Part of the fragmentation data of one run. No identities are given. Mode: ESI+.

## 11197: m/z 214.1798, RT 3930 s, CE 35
{80.9910, 22} {94.9611, 44} {98.9890, 28}
{120.9700, 22} {133.0688, 34} {161.0514, 454}
{172.0434, 23} {179.0710, 909} {197.1498, 999}

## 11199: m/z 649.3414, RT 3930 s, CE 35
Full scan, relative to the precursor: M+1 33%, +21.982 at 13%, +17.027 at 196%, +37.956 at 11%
{271.0089, 702} {272.1992, 199} {314.2364, 141}
{332.2496, 123} {354.3807, 122} {420.2379, 86}
{432.9579, 86} {434.2039, 154} {439.4379, 100}
{469.6697, 205} {488.5087, 163} {497.1085, 95}
{501.1742, 158} {508.9551, 154} {509.6024, 104}
{519.0717, 479} {520.3566, 383} {536.0386, 100}
{551.4235, 254} {560.4972, 122} {583.5679, 386}
{591.3730, 127} {597.3967, 91} {602.4227, 149}
{604.0482, 91} {605.1744, 118} {606.3647, 348}
{613.6168, 100} {614.3634, 95} {618.1503, 141}
{619.4035, 190} {627.8726, 91} {631.5334, 241}
{632.3471, 999} {633.1317, 117} {636.6555, 132}

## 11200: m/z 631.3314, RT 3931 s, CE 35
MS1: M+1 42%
{213.1152, 83} {215.0675, 250} {229.0551, 60}
{231.1397, 131} {233.1649, 226} {237.1222, 52}
{238.9083, 80} {243.1877, 69} {245.1120, 69}
{275.2643, 93} {285.1808, 108} {287.1601, 88}
{295.0588, 46} {305.2762, 54} {307.3203, 484}
{313.2544, 90} {317.2591, 110} {323.2917, 426}
{329.2242, 51} {331.3207, 101} {341.1910, 147}
{349.3099, 275} {359.2843, 161} {361.4420, 64}
{365.3324, 108} {377.1932, 121} {391.1244, 261}
{397.2804, 142} {403.3682, 102} {415.3036, 720}
{433.2305, 443} {451.3405, 999} {468.9201, 102}
{587.1330, 64} {599.0759, 61} {613.2720, 417}

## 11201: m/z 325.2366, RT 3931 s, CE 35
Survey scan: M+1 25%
{121.1441, 26} {123.0535, 53} {135.0012, 44}
{149.0132, 48} {159.1482, 24} {173.1620, 39}
{205.2002, 77} {212.1516, 34} {213.0898, 25}
{215.1898, 492} {217.2015, 24} {233.2007, 968}
{235.2350, 57} {251.1405, 118} {268.2213, 625}
{269.1108, 999} {283.0005, 59} {289.2379, 88}
{297.1274, 22} {307.1696, 631}

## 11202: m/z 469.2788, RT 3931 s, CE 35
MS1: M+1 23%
{135.0931, 69} {145.1034, 58} {159.0843, 68}
{161.0263, 49} {173.1153, 74} {199.1686, 71}
{201.0310, 55} {211.0713, 57} {213.1284, 58}
{215.2003, 372} {225.1536, 71} {231.2269, 92}
{233.2914, 196} {237.1250, 50} {239.1108, 47}
{241.1716, 49} {245.1614, 50} {251.2011, 68}
{277.0840, 73} {281.1754, 63} {287.2158, 65}
{289.1490, 52} {305.2532, 61} {307.2667, 999}
{317.3243, 73} {323.3004, 133} {341.3246, 104}
{349.3881, 55} {359.2980, 54} {377.3914, 129}
{391.4264, 50} {395.2068, 56} {397.1743, 50}
{415.3723, 262} {433.2879, 205} {451.2370, 536}

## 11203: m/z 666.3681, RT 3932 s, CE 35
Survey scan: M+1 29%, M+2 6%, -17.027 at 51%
{191.1357, 58} {265.1031, 144} {287.2801, 139}
{287.9007, 491} {289.3135, 62} {308.9380, 81}
{344.2319, 999} {365.1608, 77} {366.0675, 81}
{408.2684, 78} {413.1870, 101} {419.9427, 220}
{437.2210, 117} {438.2207, 152} {453.3159, 56}
{464.1339, 89} {471.3013, 266} {486.4022, 62}
{506.0911, 140} {516.6730, 81} {535.9150, 238}
{554.2357, 116} {568.9700, 236} {575.0454, 152}
{580.5976, 266} {594.1359, 104} {614.8846, 70}
{618.3583, 77} {621.4622, 120} {627.2012, 221}
{632.2051, 135} {633.2279, 148} {636.6541, 78}
{650.2194, 524} {651.1387, 170} {652.5126, 97}

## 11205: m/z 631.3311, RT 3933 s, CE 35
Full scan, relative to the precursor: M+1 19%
{213.0738, 114} {215.2257, 293} {227.2450, 134}
{229.2386, 96} {233.2806, 224} {240.8590, 90}
{253.2271, 94} {267.1031, 131} {269.1812, 94}
{273.1962, 93} {281.3040, 131} {285.2319, 98}
{289.2432, 113} {295.2912, 109} {305.2726, 309}
{307.3028, 814} {311.3074, 169} {317.3143, 105}
{323.1444, 441} {335.2911, 191} {341.2623, 279}
{348.6614, 105} {349.3510, 342} {359.4151, 123}
{373.3768, 92} {377.3635, 92} {391.2707, 210}
{397.2640, 102} {415.1872, 703} {433.3004, 708}
{451.3009, 999} {469.1932, 215} {587.3528, 103}
{599.1843, 122} {613.1004, 522} {621.8046, 117}

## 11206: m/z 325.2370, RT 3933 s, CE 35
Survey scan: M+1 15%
{120.9308, 33} {135.0489, 70} {149.0833, 47}
{173.1281, 35} {205.1879, 48} {213.0921, 33}
{215.2266, 400} {233.1267, 999} {235.1604, 36}
{251.2216, 81} {267.2373, 50} {268.1997, 692}
{269.2595, 920} {279.1680, 23} {283.0694, 40}
{289.2542, 33} {297.0462, 24} {307.1942, 585}

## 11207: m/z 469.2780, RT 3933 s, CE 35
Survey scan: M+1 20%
{144.9330, 57} {148.9919, 93} {159.1798, 109}
{171.1085, 90} {183.0294, 129} {187.1030, 78}
{203.1015, 56} {205.1027, 61} {215.1408, 324}
{225.1373, 70} {227.1812, 54} {233.2195, 199}
{237.0411, 60} {257.1893, 66} {261.1079, 59}
{277.2901, 62} {281.1165, 56} {287.3047, 96}
{289.2770, 70} {295.2955, 62} {305.2712, 97}
{307.3050, 999} {313.1161, 76} {317.2820, 96}
{323.2574, 111} {325.0849, 53} {335.3518, 79}
{341.2990, 189} {349.3113, 91} {359.1610, 62}
{375.1994, 53} {377.2545, 77} {408.9905, 72}
{415.2611, 315} {433.1874, 270} {451.3679, 459}

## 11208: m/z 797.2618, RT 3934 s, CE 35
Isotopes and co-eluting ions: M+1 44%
{271.0655, 999} {285.1624, 36} {313.2222, 79}
{323.1176, 27} {333.1300, 29} {367.0606, 22}
{376.6863, 22} {379.1584, 30} {491.2940, 22}
{506.3682, 21} {565.4655, 31} {620.9327, 34}
{621.5370, 28} {647.3911, 63} {665.1055, 466}
{753.1537, 72}

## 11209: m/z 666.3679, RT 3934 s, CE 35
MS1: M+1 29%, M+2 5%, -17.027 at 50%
{219.2267, 146} {287.0954, 62} {288.1328, 243}
{305.3248, 102} {325.3878, 164} {344.1290, 999}
{344.8908, 58} {363.2739, 66} {369.4266, 90}
{378.4501, 110} {382.4509, 154} {392.0650, 138}
{392.7517, 65} {400.2474, 102} {412.0314, 78}
{419.1406, 125} {462.4416, 147} {469.1840, 61}
{470.4535, 167} {471.9967, 118} {488.9904, 59}
{519.2932, 130} {533.9149, 102} {536.2556, 333}
{587.3837, 430} {588.0416, 95} {590.6151, 102}
{609.6166, 85} {615.4850, 400} {618.5858, 65}
{627.3650, 57} {632.7523, 294} {649.2148, 154}
{649.9432, 134} {650.6544, 558} {659.6129, 151}

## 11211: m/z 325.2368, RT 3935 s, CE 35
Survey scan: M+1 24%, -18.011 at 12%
{108.9538, 21} {120.9496, 28} {131.0886, 27}
{133.1042, 26} {135.0357, 41} {145.0240, 22}
{149.0155, 33} {159.1870, 23} {163.0309, 24}
{205.1907, 59} {212.2289, 40} {213.1407, 33}
{215.1691, 294} {233.1757, 732} {235.1297, 42}
{247.1617, 21} {251.2557, 66} {267.2620, 43}
{268.1253, 705} {269.1616, 999} {283.0527, 33}
{289.1907, 21} {297.0721, 22} {307.2194, 489}

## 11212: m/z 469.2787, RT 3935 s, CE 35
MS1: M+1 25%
{145.0196, 66} {159.1864, 75} {173.1897, 118}
{175.1445, 48} {185.1440, 57} {187.0068, 61}
{199.1172, 46} {213.0769, 64} {215.2061, 249}
{227.1015, 49} {231.1569, 48} {233.1982, 174}
{239.2705, 134} {241.0374, 61} {253.1097, 50}
{257.1551, 44} {271.2370, 67} {277.1644, 44}
{281.2036, 101} {287.3056, 66} {291.2590, 45}
{299.3250, 78} {307.2760, 999} {323.2280, 133}
{341.3295, 102} {347.3135, 43} {349.2403, 62}
{351.3162, 48} {359.4003, 57} {361.2156, 75}
{377.0842, 64} {397.3256, 76} {415.3640, 349}
{423.4750, 56} {433.2882, 310} {451.1926, 548}

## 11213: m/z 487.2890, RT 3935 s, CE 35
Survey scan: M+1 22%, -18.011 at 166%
{137.0280, 61} {151.0656, 78} {155.1223, 139}
{201.1940, 68} {222.0641, 80} {240.9915, 104}
{266.9387, 178} {281.0860, 100} {283.2658, 68}
{295.1844, 268} {297.2671, 161} {299.3132, 87}
{303.2673, 94} {321.1526, 55} {325.2014, 226}
{338.2351, 121} {339.3533, 85} {341.1558, 117}
{353.3211, 255} {357.1550, 155} {368.8788, 90}
{383.2638, 156} {389.3123, 56} {395.0168, 74}
{399.2959, 234} {413.3320, 132} {427.1631, 198}
{429.3824, 118} {440.8705, 126} {443.6822, 81}
{451.0318, 345} {452.0400, 113} {457.2957, 85}
{460.2061, 65} {469.1889, 999} {470.2215, 213}

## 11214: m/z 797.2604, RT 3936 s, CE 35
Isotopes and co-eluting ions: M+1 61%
{271.0803, 999} {313.1321, 82} {403.1859, 41}
{564.9703, 21} {621.2244, 54} {647.2327, 79}
{665.1401, 333} {752.5574, 28} {778.8973, 21}
{779.5461, 38}

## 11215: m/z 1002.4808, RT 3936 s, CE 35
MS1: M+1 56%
{675.4682, 45} {693.3607, 433} {711.3541, 35}
{765.5764, 31} {804.5575, 26} {822.3417, 99}
{840.3110, 999} {855.4088, 85} {927.4099, 26}
{984.2281, 60}

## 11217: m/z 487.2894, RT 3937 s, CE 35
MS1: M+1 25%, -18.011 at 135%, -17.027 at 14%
{174.8456, 167} {181.0667, 83} {193.0052, 65}
{215.2355, 75} {225.0061, 78} {250.8601, 101}
{261.8452, 92} {266.3250, 124} {271.7303, 179}
{295.0583, 189} {305.1492, 101} {310.3102, 71}
{315.0579, 87} {324.1185, 74} {327.1800, 192}
{339.1958, 74} {341.2546, 121} {344.1801, 147}
{352.2699, 198} {356.4344, 69} {357.2631, 243}
{361.4011, 280} {366.8990, 69} {369.3915, 147}
{397.3710, 69} {399.1710, 99} {400.2200, 207}
{412.9515, 101} {418.0999, 120} {429.3835, 106}
{433.3057, 124} {443.1223, 74} {444.3369, 456}
{451.4848, 322} {469.2111, 999} {470.2079, 225}

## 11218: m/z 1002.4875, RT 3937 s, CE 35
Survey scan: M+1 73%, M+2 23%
{675.4146, 62} {693.4116, 393} {711.5623, 25}
{765.4548, 51} {786.3789, 21} {804.1526, 22}
{822.2603, 207} {840.2799, 999} {855.3516, 97}
{873.2429, 31} {984.3430, 71}

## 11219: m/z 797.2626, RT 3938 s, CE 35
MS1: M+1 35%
{233.0641, 22} {271.1435, 999} {313.2187, 83}
{403.2448, 32} {566.7856, 22} {621.3120, 48}
{629.5884, 21} {647.1356, 67} {665.1926, 259}
{753.0682, 121} {775.4103, 23} {779.3929, 27}

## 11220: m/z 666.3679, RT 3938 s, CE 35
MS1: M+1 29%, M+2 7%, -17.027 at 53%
{287.2364, 410} {288.2529, 492} {309.1618, 430}
{325.1455, 340} {327.2078, 230} {344.1858, 893}
{378.2934, 280} {395.1725, 282} {409.1055, 211}
{411.1801, 224} {429.7130, 190} {435.5068, 151}
{439.1030, 261} {454.1293, 160} {455.2787, 170}
{471.2229, 788} {488.6844, 471} {492.4670, 451}
{503.2432, 416} {510.4070, 542} {511.8089, 410}
{533.9130, 160} {536.2206, 260} {576.2318, 262}
{587.3747, 522} {596.1044, 171} {607.9391, 639}
{622.3811, 240} {624.2028, 180} {627.4145, 260}
{632.7042, 160} {633.5802, 670} {643.2536, 201}
{650.3531, 999} {658.4996, 487} {659.1979, 150}

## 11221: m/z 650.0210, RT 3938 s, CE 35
{241.1644, 84} {251.2678, 126} {271.1010, 561}
{329.3160, 316} {356.2970, 97} {369.0657, 126}
{371.1877, 247} {385.3810, 92} {401.1315, 267}
{413.4384, 117} {442.1331, 97} {458.1860, 83}
{464.4353, 78} {469.2415, 92} {476.1833, 242}
{477.3613, 160} {479.8147, 156} {502.5360, 117}
{508.9135, 235} {516.9903, 112} {535.4529, 141}
{539.3484, 78} {561.1467, 146} {565.3987, 85}
{587.1946, 117} {589.2162, 515} {592.4931, 112}
{596.5634, 172} {604.2834, 78} {605.1799, 146}
{614.3278, 362} {617.2763, 539} {621.3096, 152}
{631.1594, 999} {632.0913, 176} {636.3212, 128}

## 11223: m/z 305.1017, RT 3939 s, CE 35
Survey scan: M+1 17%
{202.9374, 999}

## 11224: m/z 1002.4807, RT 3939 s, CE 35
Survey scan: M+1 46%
{590.4669, 24} {675.2595, 47} {693.4250, 472}
{711.0323, 26} {765.3546, 31} {804.3607, 45}
{822.3917, 176} {840.3147, 999} {855.2913, 121}
{873.2793, 23} {927.0978, 39} {984.3766, 48}

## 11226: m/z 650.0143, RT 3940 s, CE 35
{222.8651, 219} {271.1951, 959} {294.2485, 99}
{327.1669, 238} {337.2218, 167} {350.4205, 105}
{365.9041, 122} {379.2940, 158} {398.1194, 146}
{451.0945, 117} {452.3182, 494} {453.2531, 141}
{478.2203, 136} {480.3483, 165} {487.3424, 201}
{516.3019, 170} {530.4927, 171} {557.5504, 152}
{558.5352, 134} {561.3375, 267} {562.4005, 176}
{569.0117, 159} {576.5092, 262} {583.8739, 292}
{589.5060, 110} {593.3687, 220} {602.0756, 178}
{605.4952, 359} {614.5670, 295} {619.2762, 128}
{620.1729, 110} {626.9710, 372} {631.2839, 918}
{632.1593, 999} {632.9036, 706} {634.2336, 477}

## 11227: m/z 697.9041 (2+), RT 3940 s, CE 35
{239.6155, 52} {268.2618, 122} {271.0259, 130}
{317.0036, 220} {399.5710, 48} {403.0417, 46}
{422.4012, 118} {423.7700, 48} {449.1862, 71}
{455.3996, 42} {467.3569, 49} {507.3682, 120}
{535.2557, 999} {565.1332, 90} {593.2662, 606}
{599.5447, 83} {613.7822, 47} {641.2704, 189}
{665.2444, 110} {674.9299, 53} {679.1744, 167}
{680.2709, 114} {683.8839, 359} {689.1907, 94}
{726.4797, 51} {729.4094, 77} {747.5007, 185}
{774.4470, 70} {802.4578, 702} {832.7686, 61}
{842.4012, 70} {860.4711, 776} {1069.6868, 117}
{1099.4592, 42} {1127.6565, 758} {1281.5013, 383}

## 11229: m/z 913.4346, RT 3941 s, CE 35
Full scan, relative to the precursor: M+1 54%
{630.3862, 57} {662.3641, 159} {716.3298, 25}
{733.3719, 89} {750.7244, 56} {751.3759, 999}
{775.2769, 21} {793.2712, 29} {859.2861, 54}
{877.4734, 48}

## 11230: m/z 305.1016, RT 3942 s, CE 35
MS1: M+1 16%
{202.9815, 999}

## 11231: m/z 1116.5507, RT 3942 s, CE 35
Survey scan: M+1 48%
{671.3851, 31} {703.3887, 90} {774.3279, 40}
{792.3076, 775} {816.3752, 66} {834.4508, 32}
{900.2964, 50} {918.2933, 66} {936.4060, 46}
{954.3840, 999} {1062.3247, 23} {1080.1272, 38}

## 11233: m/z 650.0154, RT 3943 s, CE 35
{240.0659, 135} {243.1453, 159} {271.0634, 563}
{272.0277, 170} {335.1783, 230} {341.3713, 182}
{347.1118, 159} {367.2959, 290} {397.4250, 113}
{419.0404, 153} {459.5049, 276} {474.3666, 142}
{487.4640, 252} {489.2985, 242} {513.3497, 166}
{516.9412, 172} {519.2402, 131} {521.2290, 115}
{547.2828, 141} {557.0434, 176} {559.7911, 188}
{561.3663, 124} {571.4044, 136} {575.4047, 171}
{582.8373, 325} {588.5687, 135} {599.0722, 265}
{600.2969, 235} {602.7009, 141} {606.5553, 125}
{614.2247, 151} {617.3137, 284} {619.4982, 153}
{620.2904, 115} {631.2569, 999} {635.2342, 173}

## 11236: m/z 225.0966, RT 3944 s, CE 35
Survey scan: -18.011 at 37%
{105.0371, 106} {109.0335, 27} {111.0578, 33}
{123.0479, 37} {127.0621, 50} {137.0558, 61}
{146.9782, 90} {150.9185, 37} {152.9478, 25}
{164.1944, 28} {164.9814, 181} {167.0665, 110}
{169.1779, 21} {178.9919, 132} {181.1387, 34}
{182.9507, 141} {183.9696, 318} {189.1040, 183}
{193.1710, 90} {197.0510, 98} {206.9978, 999}
{208.1006, 146} {209.0357, 358} {210.1100, 26}
{211.1180, 46}

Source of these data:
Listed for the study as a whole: Petroselinum crispum, blank sample
Instrument: LTQ-FT (Thermo Fisher Scientific)
This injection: treatment: greenhouse grown; tissue: shoot; cultivar: Paramount; organism: Petroselinum crispum
Title: LC-MS analysis of parsley
Repository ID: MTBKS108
